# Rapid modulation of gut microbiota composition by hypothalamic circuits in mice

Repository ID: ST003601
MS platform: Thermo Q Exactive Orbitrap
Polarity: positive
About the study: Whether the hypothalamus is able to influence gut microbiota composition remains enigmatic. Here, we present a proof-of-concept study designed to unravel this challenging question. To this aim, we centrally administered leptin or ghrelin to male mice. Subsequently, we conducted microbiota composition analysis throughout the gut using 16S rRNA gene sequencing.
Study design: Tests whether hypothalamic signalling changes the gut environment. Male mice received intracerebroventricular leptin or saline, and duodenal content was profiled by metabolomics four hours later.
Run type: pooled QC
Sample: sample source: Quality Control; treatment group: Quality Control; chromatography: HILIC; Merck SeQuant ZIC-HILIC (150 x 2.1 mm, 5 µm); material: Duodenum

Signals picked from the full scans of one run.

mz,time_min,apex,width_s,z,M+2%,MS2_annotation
269.0878,7.39,1.1e8,13,1,1,
81.0448,7.39,1.7e7,16,-,-,
318.2998,7.39,5.6e6,13,1,-,
158.1539,7.39,5.0e6,13,1,-,
279.1699,7.39,3.4e6,13,1,-,
123.0552,7.44,1.4e7,52,1,-,Nicotinamide; C6H6N2O [M+H]+
61.0399,7.44,1.0e7,33,-,-,
151.0614,7.44,3.3e6,26,1,-,C6H7N4O+
427.2910,7.44,3.3e6,13,1,-,C21H39N4O5+
132.1018,7.44,3.1e6,52,-,-,
74.0964,7.44,2.6e6,20,-,-,
497.1332,7.44,2.3e6,13,1,-,
311.1597,7.50,9.0e6,13,1,-,
130.0862,7.50,4.2e6,26,1,-,C6H12NO2+
130.1226,7.50,3.2e6,16,1,-,C7H16NO+
144.9821,7.50,2.5e6,30,1,-,
222.0971,7.50,2.4e6,13,-,-,C8H16NO6+
161.1072,7.55,6.4e6,13,1,-,
144.0806,7.55,5.2e6,10,-,-,
189.1233,7.55,3.7e6,13,-,-,C8H17N2O3+
342.2382,7.55,2.0e6,16,1,-,diprotin A; C17H31N3O4 [M+H]+
231.1701,7.61,1.8e7,20,1,-,
81.0448,7.61,1.7e7,26,-,-,
502.2924,7.61,5.6e6,10,-,-,
466.3288,7.61,4.5e6,10,1,-,
549.3201,7.61,3.1e6,13,1,-,
100.0756,7.61,3.1e6,26,1,-,
526.2925,7.61,2.3e6,10,-,-,LPE 22:6; C27H44NO7P [M+H]+
229.1545,7.66,3.9e7,13,1,1,C11H21N2O3+
438.2975,7.66,5.8e6,10,-,-,C21H44NO6P [M+H]+
495.2964,7.72,1.1e7,13,1,-,C28H39N4O4+
114.0913,7.72,7.6e6,16,1,-,C6H12NO+
478.2925,7.72,6.3e6,13,1,-,
316.2226,7.72,2.4e6,26,-,-,C15H30N3O4+
160.1332,7.77,7.4e8,16,1,-,C8H18NO2+
482.3240,7.77,4.1e7,10,1,-,
480.3083,7.77,9.8e6,10,1,-,LPE 18:1; C23H46NO7P [M+H]+
144.9821,7.77,3.2e6,26,-,-,
233.1493,7.77,2.3e6,10,-,-,C10H21N2O4+
454.2924,7.83,2.0e7,10,1,-,LPE 16:0; C21H44NO7P [M+H]+
493.2805,7.83,5.7e6,16,1,-,C28H37N4O4+
95.0603,7.88,8.2e6,206,-,-,C5H7N2+
90.0913,7.88,3.9e6,69,-,-,
151.0614,7.88,3.5e6,23,-,-,C6H7N4O+
100.0756,7.88,2.5e6,13,-,-,
196.0968,7.88,2.5e6,10,-,-,Tyrosine methyl ester; C10H13NO3 [M+H]+
263.1422,7.88,2.1e6,26,-,-,
207.1127,7.93,2.1e7,10,-,-,C11H15N2O2+
81.0448,7.93,1.8e7,30,-,-,C4H5N2+
114.0662,7.93,4.6e6,59,-,-,C4H8N3O+
265.1543,7.93,2.6e6,10,-,-,Valylphenylalanine; C14H20N2O3 [M+H]+
72.0808,7.99,4.0e6,13,-,-,
316.2227,7.99,3.9e6,13,1,-,C15H30N3O4+
104.0706,7.99,3.1e6,13,-,-,
328.2226,7.99,2.9e6,23,1,-,
304.1750,8.04,8.0e6,13,1,-,CAR 7:1;O2; C14H25NO6 [M+H]+
202.1801,8.04,5.7e6,13,-,-,4-Hydroxy-1-(2-hydroxyethyl)-2;2;6;6-tetramethylpiperidine; C11H23NO2 [M+H]+
832.5834,8.04,4.6e6,10,-,-,
60.0810,8.04,4.1e6,17,1,-,
83.0603,8.10,1.4e8,49,-,-,
806.5688,8.10,2.0e7,13,1,-,PC 38:6; C46H80NO8P [M+H]+
808.5834,8.10,1.7e7,13,1,-,
834.5995,8.10,8.7e6,13,1,26,PC 40:6; C48H84NO8P [M+H]+
766.5738,8.10,2.9e6,10,1,-,PC O-36:5; C44H80NO7P [M+H]+
782.5693,8.15,9.5e7,13,1,-,
810.5999,8.15,2.7e7,13,1,13,PC 38:4; C46H84NO8P [M+H]+
384.1144,8.15,3.6e6,13,1,-,C14H18N5O8+
780.5532,8.15,3.5e6,13,1,-,PC 36:5; C44H78NO8P [M+H]+
86.9510,8.21,5.3e6,10,-,-,
302.2069,8.21,2.9e6,13,1,-,C14H28N3O4+
756.5530,8.27,4.8e6,13,1,-,PC 34:3; C42H78NO8P [M+H]+
166.0862,8.32,3.1e8,13,-,-,
758.5691,8.32,1.1e8,16,1,15,PC 34:2; C42H80NO8P [M+H]+
120.0807,8.32,5.2e7,13,1,-,C8H10N+
176.1133,8.32,2.8e7,10,-,-,
175.1099,8.32,2.3e6,13,-,-,
786.5999,8.37,4.5e7,16,1,16,PC 36:2; C44H84NO8P [M+H]+
87.3988,8.37,2.5e6,13,-,-,
861.6675,8.37,2.0e6,16,-,-,
104.1069,8.43,9.2e8,10,1,-,C5H14NO [M]+
105.1102,8.43,5.3e7,22,1,-,
182.0302,8.43,4.3e6,10,-,-,C5H12NO2S2+
734.5685,8.43,3.6e6,13,1,-,
104.1041,8.48,1.2e7,9,-,-,
104.1106,8.48,9.6e6,13,-,-,
104.1033,8.48,8.0e6,16,-,-,
105.1040,8.48,5.4e6,13,-,-,
104.1351,8.48,4.4e6,13,-,-,
104.1023,8.48,4.3e6,16,-,-,
60.0810,8.48,3.4e6,16,-,-,
332.2173,8.48,2.7e6,13,-,-,C15H30N3O5+
104.1116,8.48,2.4e6,16,-,-,
104.1126,8.48,2.1e6,16,-,-,
132.1019,8.53,1.4e9,13,1,-,C6H14NO2+
133.1051,8.53,9.5e7,10,1,-,
86.0964,8.53,4.7e7,13,1,-,
373.2439,8.53,2.4e6,13,1,-,
204.1229,8.59,1.0e8,13,1,1,Acetylcarnitine; C9H17NO4 [M+H]+
114.0661,8.59,1.0e8,13,-,-,C4H8N3O+
148.1330,8.59,8.5e6,13,-,-,C7H18NO2+
132.0967,8.59,6.8e6,22,-,-,
133.0990,8.59,4.6e6,19,-,-,
240.1016,8.59,2.6e6,13,1,-,
288.1913,8.59,2.2e6,19,1,-,
159.1126,8.59,2.0e6,13,-,-,
83.0603,8.64,1.2e8,29,1,-,
81.0447,8.64,1.9e7,26,-,-,C4H5N2+
84.0637,8.64,6.4e6,78,-,-,
366.2017,8.64,4.0e6,10,-,-,
151.0613,8.64,3.5e6,35,-,-,C6H7N4O+
555.3092,8.64,2.6e6,22,1,-,
118.0862,8.64,2.0e6,35,-,-,
130.0974,8.64,2.0e6,13,-,-,
146.1174,8.69,1.4e8,13,1,-,C7H16NO2+
203.1389,8.69,3.5e7,13,1,-,C9H19N2O3+
229.1544,8.69,8.0e6,16,1,-,
470.2968,8.69,3.0e6,10,-,-,C22H40N5O6+
813.6830,8.69,2.2e6,10,1,16,
139.1190,8.75,1.1e8,13,-,-,
262.1645,8.75,9.2e6,13,1,-,CAR 5:0;O; C12H23NO5 [M+H]+
138.1156,8.75,5.0e6,13,-,-,
92.1102,8.75,4.0e6,13,-,-,
703.5745,8.80,1.1e8,13,1,10,
689.5585,8.80,9.6e6,13,-,-,
237.1231,8.80,4.2e6,10,-,-,C12H17N2O3+
701.5587,8.80,2.0e6,10,-,-,SM 34:2;O2; C39H77N2O6P [M+H]+
205.0971,8.86,1.8e8,13,-,-,Tryptophan; C11H12N2O2 [M+H]+
544.3396,8.86,2.2e7,10,1,-,LPC 20:4; C28H50NO7P [M+H]+
160.1331,8.86,1.2e7,13,1,-,
95.0604,8.86,7.4e6,29,-,-,C5H7N2+
568.3393,8.86,6.5e6,10,1,-,LPC 22:6; C30H50NO7P [M+H]+
416.2498,8.86,6.1e6,10,1,-,
123.0552,8.86,5.3e6,39,-,-,Nicotinamide; C6H6N2O [M+H]+
90.0549,8.86,2.9e6,16,-,-,
248.1490,8.91,8.1e7,13,-,-,CAR 4:0;O; C11H21NO5 [M+H]+
130.0863,8.91,2.8e7,10,-,-,
284.0986,8.91,1.1e7,13,-,-,C10H14N5O5+
90.0913,8.91,9.2e6,52,1,-,
520.3398,8.96,3.9e7,13,1,-,LPC 18:2; C26H50NO7P [M+H]+
233.1494,8.96,4.6e6,10,-,-,
524.3711,9.02,7.1e7,13,1,5,
522.3555,9.02,1.3e7,16,1,-,
496.3399,9.07,2.4e8,10,1,4,
103.0866,9.07,3.7e6,10,-,-,C4H11N2O+
150.0583,9.13,1.8e8,13,1,5,Methionine; C5H11NO2S [M+H]+
83.0603,9.13,1.0e8,22,-,-,
494.3239,9.13,1.1e7,13,1,-,
118.0862,9.13,1.0e7,13,1,4,
613.2815,9.13,8.4e6,13,1,9,
162.0760,9.13,3.8e6,13,-,-,Glutamic acid gamma methyl ester; C6H11NO4 [M+H]+
139.1190,9.13,3.5e6,70,-,-,
138.0485,9.13,2.3e6,13,-,-,
120.1019,9.24,1.9e8,13,1,-,C5H14NO2+
81.0448,9.24,1.8e7,35,-,-,
137.0709,9.24,1.2e7,9,-,-,1-Methylnicotinamide; C7H9N2O [M]+
121.1051,9.24,1.1e7,13,1,-,
102.0913,9.24,9.9e6,13,1,-,C5H12NO+
141.0658,9.24,4.8e6,13,-,-,
162.1124,9.29,8.4e8,13,1,-,C7H16NO3+
198.0971,9.29,4.5e6,9,-,-,
189.1232,9.34,6.3e6,10,-,-,C8H17N2O3+
146.0924,9.39,1.5e7,16,1,-,4-guanidinobutanoic acid; C5H11N3O2 [M+H]+
244.0926,9.39,8.3e6,13,-,-,
112.0505,9.39,4.0e6,13,1,-,
76.0757,9.45,9.1e6,13,-,-,
375.2234,9.45,2.1e6,16,1,-,
141.1134,9.50,8.0e6,16,1,-,
223.1076,9.50,4.7e6,13,-,-,
261.1442,9.50,2.1e6,26,1,-,C11H21N2O5+
72.0808,9.56,1.8e7,10,1,-,
189.1233,9.56,8.6e6,13,1,-,
148.0967,9.56,5.6e6,13,-,-,
100.0757,9.56,2.9e6,48,1,-,
118.0863,9.61,8.1e8,13,1,-,
124.1000,9.61,8.4e7,13,-,-,
177.1022,9.61,7.9e7,10,1,-,
160.0757,9.61,5.3e7,10,1,-,
72.0809,9.61,4.8e7,10,1,-,
119.0896,9.61,4.7e7,13,1,-,
130.0862,9.61,4.3e6,16,1,-,C6H12NO2+
101.0597,9.61,3.8e6,10,-,-,C5H9O2+
123.0966,9.61,3.7e6,10,-,-,
77.0913,9.61,3.0e6,13,-,-,
345.2129,9.71,4.5e6,13,1,-,
248.1490,9.71,3.0e6,22,1,-,CAR 4:0;O; C11H21NO5 [M+H]+
316.1864,9.71,2.0e6,13,1,-,
219.1338,9.77,1.0e7,16,1,-,Serylleucine; C9H18N2O4 [M+H]+
253.1181,9.77,5.4e6,13,1,-,C12H17N2O4+
260.1603,9.77,5.2e6,13,1,-,C11H22N3O4+
246.1447,9.77,2.9e6,10,-,-,C10H20N3O4+
221.0954,9.77,2.5e6,13,1,-,C8H17N2O3S+
279.1337,9.77,2.0e6,13,1,-,C14H19N2O4+
189.1233,9.82,1.1e7,13,1,-,
157.0972,9.82,5.3e6,13,-,-,C7H13N2O2+
83.0604,9.88,8.3e7,32,1,-,
162.1124,9.88,1.5e7,16,1,-,C7H16NO3+
131.0815,9.88,1.4e7,13,-,-,C5H11N2O2+
120.1019,9.88,6.1e6,13,-,-,
158.1175,9.88,3.7e6,13,-,-,
245.1606,9.88,2.2e6,13,-,-,C10H21N4O3+
182.0812,9.93,2.1e8,13,1,-,Tyrosine; C9H11NO3 [M+H]+
136.0757,9.93,1.8e7,10,-,-,C8H10NO+
192.1083,9.93,1.7e7,13,-,-,
165.0546,9.93,1.5e7,10,-,-,C9H9O3+
123.0440,9.93,6.7e6,13,-,-,
235.1650,10.04,1.9e8,13,1,-,
119.0895,10.04,1.5e8,16,1,-,
118.0828,10.04,2.5e7,13,-,-,
118.0818,10.04,2.0e7,13,-,-,
118.0906,10.04,1.5e7,16,1,77,
118.0805,10.04,1.4e7,13,-,-,
144.1018,10.04,1.2e7,16,1,-,
118.1203,10.04,7.8e6,13,-,-,
95.0605,10.04,6.5e6,29,-,-,C5H7N2+
118.0508,10.04,5.3e6,10,-,-,
118.0932,10.04,4.6e6,16,1,70,
230.1860,10.04,3.3e6,13,-,-,
140.0680,10.04,2.2e6,16,-,-,
138.0549,10.09,3.0e7,13,1,-,C7H8NO2+
118.0895,10.09,8.1e6,16,1,-,
118.0525,10.09,5.1e6,13,-,-,
118.0918,10.09,4.2e6,16,1,76,
131.1179,10.09,3.6e6,16,-,-,N-acetylputrescine; C6H14N2O [M+H]+
118.1217,10.14,2.5e6,9,-,-,
116.0707,10.19,5.6e8,13,1,-,C5H10NO2+
122.0843,10.19,1.4e8,13,-,-,
117.0739,10.19,3.2e7,13,1,-,
70.0652,10.19,1.7e7,9,1,-,
121.0809,10.19,4.8e6,10,-,-,
104.0705,10.25,1.6e7,10,-,-,
81.0448,10.30,2.1e7,45,1,-,
95.0604,10.30,8.4e6,70,1,-,C5H7N2+
90.0914,10.30,4.4e6,29,-,-,
104.0706,10.35,1.0e8,13,1,-,
139.1190,10.35,7.7e6,19,-,-,
86.0600,10.35,5.0e6,13,-,-,C4H8NO+
72.0808,10.35,3.9e6,25,-,-,
83.0604,10.41,7.5e7,25,1,-,
141.1134,10.41,4.4e6,19,1,-,
162.1125,10.46,5.8e8,22,1,1,C7H16NO3+
262.1282,10.46,2.8e6,9,1,-,CAR 4:1;O2; C11H19NO6 [M+H]+
175.1077,10.46,2.8e6,13,-,-,
104.1070,10.46,2.3e6,22,-,-,
163.1097,10.46,2.2e6,16,-,-,
79.9896,10.51,1.4e7,13,1,-,
86.9087,10.51,9.5e6,10,-,-,
127.1230,10.51,9.2e6,10,1,-,
127.9352,10.51,8.3e6,10,-,-,
368.0941,10.51,5.1e6,10,-,-,
162.1069,10.51,2.8e6,16,-,-,
84.9112,10.56,2.0e7,13,-,-,
132.1019,10.62,2.3e8,38,1,-,
139.1190,10.62,1.8e7,35,-,-,
133.1052,10.62,1.5e7,22,1,-,
124.1001,10.62,1.2e7,16,-,-,
86.0964,10.62,7.2e6,25,1,-,C5H12N+
120.0808,10.62,5.3e6,16,-,-,
200.0683,10.67,2.6e7,13,1,6,
62.0602,10.67,9.0e6,13,-,-,
112.8957,10.67,2.1e6,13,-,-,
79.9897,10.72,2.7e8,19,1,9,
122.9245,10.72,8.1e7,16,1,15,
206.8858,10.72,3.1e7,16,1,21,
290.8469,10.72,1.9e7,13,1,28,
374.8083,10.72,5.1e6,13,-,-,
458.7698,10.72,2.7e6,13,-,-,
201.9336,10.88,5.3e6,9,-,-,
163.9777,10.93,3.1e7,13,-,-,
90.0550,10.93,4.0e6,16,-,-,
126.0220,10.99,3.8e8,10,1,5,C2H8NO3S+
83.0604,10.99,7.5e7,32,1,-,
143.0485,10.99,6.4e7,10,-,-,
167.0484,10.99,1.8e7,10,-,-,C4H11N2O3S+
310.1757,10.99,2.7e6,13,1,-,
148.0038,10.99,2.3e6,13,-,-,
229.1545,11.04,7.7e6,19,1,-,C11H21N2O3+
132.0656,11.04,7.6e6,10,1,-,
148.0968,11.04,3.1e6,16,-,-,
116.0706,11.09,6.0e7,29,1,-,C5H10NO2+
81.0448,11.09,1.8e7,32,-,-,C4H5N2+
146.0811,11.09,5.8e6,35,-,-,C6H12NO3+
130.0863,11.09,3.9e6,32,1,-,C6H12NO2+
162.0760,11.09,3.6e6,13,-,-,
120.0655,11.15,1.0e8,22,1,-,C4H10NO3+
94.0620,11.15,2.1e7,19,-,-,
125.0760,11.15,1.2e7,19,-,-,
90.0578,11.15,8.5e6,13,-,-,
217.1183,11.15,6.6e6,19,-,-,C9H17N2O4+
74.0601,11.15,5.5e6,13,-,-,
91.0519,11.15,4.0e6,9,1,12,
102.0550,11.15,3.5e6,22,-,-,
90.0784,11.15,2.9e6,9,-,-,
90.0326,11.15,2.9e6,13,-,-,
213.1232,11.15,2.4e6,16,1,-,
91.0582,11.20,3.9e7,13,1,1,
90.0581,11.20,4.7e6,19,-,-,
217.1545,11.20,4.3e6,13,-,-,C10H21N2O3+
111.0917,11.20,2.8e6,25,-,-,C6H11N2+
90.0775,11.20,2.5e6,19,-,-,
170.0325,11.25,3.0e6,16,-,-,
132.0768,11.30,2.1e9,13,1,-,
263.1460,11.30,1.5e8,13,1,-,C8H19N6O4+
133.0800,11.30,9.5e7,13,1,-,
133.0738,11.30,2.3e7,13,1,-,
91.0587,11.30,1.0e7,16,-,-,
154.0586,11.30,6.7e6,16,-,-,
264.1428,11.30,2.7e6,13,-,-,
132.1016,11.36,8.3e7,19,-,-,C6H14NO2+
166.0862,11.36,3.9e7,47,1,-,Phenylalanine; C9H11NO2 [M+H]+
74.0601,11.36,1.9e7,13,1,-,
150.0583,11.36,1.8e7,57,-,-,Methionine; C5H11NO2S [M+H]+
120.0807,11.36,6.2e6,28,1,-,
241.1544,11.36,4.2e6,28,1,-,C12H21N2O3+
156.0720,11.36,3.4e6,57,-,-,
84.0637,11.36,3.2e6,22,-,-,
247.0574,11.36,3.1e6,9,-,-,
176.1134,11.36,2.7e6,57,-,-,
64.0160,11.36,2.6e6,22,-,-,
83.0604,11.41,7.2e7,32,1,-,
161.0920,11.41,1.0e7,10,-,-,C6H13N2O3+
189.1233,11.41,5.5e6,13,-,-,
90.0912,11.41,4.2e6,13,-,-,
144.1019,11.41,3.8e6,13,-,-,C7H14NO2+
137.0458,11.41,2.2e6,182,1,-,
110.0271,11.46,1.9e7,10,-,-,
105.0423,11.46,8.3e6,10,-,-,
115.0695,11.46,2.0e6,16,-,-,
265.1116,11.52,9.5e6,16,1,4,Thiamine; C12H17N4OS [M]+
136.0481,11.52,2.9e6,13,1,3,
158.9641,11.57,1.0e8,22,1,1,
226.9514,11.57,8.9e7,19,1,1,
294.9387,11.57,3.4e7,16,1,1,
192.0243,11.57,1.2e7,10,-,-,
214.0062,11.57,7.5e6,10,-,-,
281.9934,11.57,7.5e6,10,-,-,
106.0457,11.57,6.6e6,13,1,-,
634.8759,11.57,3.5e6,16,1,4,
172.9797,11.57,2.9e6,16,-,-,
702.8633,11.57,2.4e6,16,1,3,
64.0160,11.62,1.8e8,16,1,-,
132.0032,11.62,3.0e7,22,1,1,
362.9261,11.62,2.2e7,16,1,2,
430.9136,11.62,1.4e7,16,1,2,
498.9012,11.62,8.2e6,16,1,3,
308.0909,11.62,8.1e6,13,1,-,
330.0728,11.62,7.3e6,13,-,-,
352.0547,11.62,5.8e6,13,1,-,
374.0366,11.62,5.7e6,10,-,-,
566.8885,11.62,5.1e6,16,1,-,
442.0242,11.62,3.0e6,10,-,-,
64.0160,11.73,1.9e8,19,-,-,
116.0706,11.73,1.1e7,42,-,-,
76.0390,11.78,3.5e6,13,-,-,
231.1702,11.78,2.3e6,13,1,-,
83.0605,11.84,4.2e7,13,-,-,
147.0764,11.84,1.9e7,13,1,-,
120.0032,11.84,8.3e6,10,-,-,
191.0403,11.84,7.5e6,13,-,-,
130.0499,11.84,4.5e6,13,-,-,
259.0276,11.84,2.0e6,13,-,-,
76.0393,11.89,7.6e7,13,1,-,
117.0658,11.89,2.0e6,16,-,-,C4H9N2O2+
79.0431,11.94,2.3e6,13,-,-,
76.0394,12.00,7.0e7,19,1,-,
133.0608,12.05,2.9e7,13,1,-,
134.0448,12.10,9.6e6,13,1,-,C4H7NO4 [M+H]+
106.0499,12.16,1.4e7,22,1,1,C3H8NO3+
130.0863,12.16,2.5e6,83,-,-,C6H12NO2+
137.0458,12.16,2.2e6,35,-,-,
146.0812,12.16,2.1e6,64,-,-,C6H12NO3+
90.0550,12.21,3.7e7,26,-,-,
81.0448,12.21,1.9e7,51,-,-,C4H5N2+
83.0604,12.26,5.7e7,32,-,-,
361.1827,12.32,5.3e6,13,1,4,C13H25N6O6+
132.1019,12.37,3.6e7,99,-,-,C6H14NO2+
116.0706,12.37,1.1e7,19,-,-,
139.1191,12.37,2.9e6,74,-,-,
151.0614,12.42,5.8e6,23,-,-,C6H7N4O+
104.0706,12.42,2.6e6,64,-,-,C4H10NO2+
62.0603,12.42,2.1e6,106,1,-,
177.0870,12.48,2.8e6,16,1,-,
176.1030,12.58,2.5e7,13,1,-,Citrulline; C6H13N3O3 [M+H]+
159.0764,12.58,4.7e6,13,-,-,C6H11N2O3+
90.0913,12.58,4.7e6,13,-,-,
198.0849,12.58,3.6e6,13,-,-,
76.0394,12.64,1.1e7,19,-,-,
83.0604,12.75,6.5e7,23,-,-,
216.0632,12.75,5.9e7,13,1,-,
132.0768,12.75,1.6e7,13,1,-,
242.1150,12.75,4.1e6,13,1,-,
162.1124,12.75,3.5e6,13,1,-,C7H16NO3+
238.0449,12.75,3.0e6,13,-,-,
79.9898,12.75,2.5e6,13,-,-,
104.1070,12.75,2.1e6,13,-,-,C5H14NO+
81.0448,12.80,1.9e7,32,-,-,
303.1449,12.96,3.8e6,13,1,-,
242.1150,13.01,2.3e6,13,-,-,
151.0615,13.07,6.6e6,16,1,-,C6H7N4O+
120.0655,13.07,5.7e6,32,-,-,
120.0807,13.07,2.8e6,77,-,-,
